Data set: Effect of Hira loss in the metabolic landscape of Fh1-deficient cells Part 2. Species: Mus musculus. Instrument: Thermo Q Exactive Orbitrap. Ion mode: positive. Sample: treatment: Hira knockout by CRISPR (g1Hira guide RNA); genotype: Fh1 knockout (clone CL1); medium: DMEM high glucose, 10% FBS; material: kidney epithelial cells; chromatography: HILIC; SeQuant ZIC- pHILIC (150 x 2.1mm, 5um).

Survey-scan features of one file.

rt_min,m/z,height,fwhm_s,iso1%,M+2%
4.95,174.992,1.9e5,14,-,-
4.95,74.060,1.5e5,7,-,-
4.95,118.032,1.5e5,11,-,-
4.95,143.081,1.4e5,24,-,-
4.97,150.008,5.9e5,14,-,-
4.97,150.079,5.6e5,15,-,-
4.97,532.269,3.8e5,21,44,-
4.97,261.121,3.5e5,58,-,-
4.97,150.111,3.1e5,11,14,-
4.97,194.022,3.0e5,24,-,-
4.97,105.000,2.4e5,16,-,-
4.97,422.184,2.0e5,28,-,-
4.97,759.571,1.9e5,5,-,-
4.97,221.113,1.5e5,11,-,-
4.97,425.178,1.4e5,18,-,-
4.99,361.146,1.2e6,20,15,-
4.99,150.063,1.0e6,15,-,-
4.99,388.190,8.4e5,20,21,-
4.99,339.621,5.5e5,38,-,-
4.99,166.053,4.7e5,19,-,-
4.99,133.038,3.1e5,15,-,-
4.99,150.072,3.1e5,14,-,-
4.99,139.015,1.7e5,8,-,-
4.99,421.200,1.7e5,19,-,-
4.99,105.052,1.6e5,9,-,-
4.99,212.009,1.5e5,28,-,-
5.01,150.108,4.5e5,21,10,-
5.01,656.252,4.2e5,83,-,-
5.01,236.073,3.8e5,88,-,-
5.01,476.059,3.3e5,20,-,-
5.01,478.056,3.1e5,18,-,-
5.01,461.138,2.7e5,53,-,-
5.01,105.037,2.5e5,19,-,-
5.01,142.086,2.1e5,65,-,-
5.01,186.221,1.7e5,9,-,-
5.03,496.221,1.9e5,20,-,-
5.03,212.179,1.6e5,31,-,-
5.03,155.054,1.4e5,9,-,-
5.05,212.087,6.4e5,96,-,-
5.05,212.081,2.2e5,84,-,-
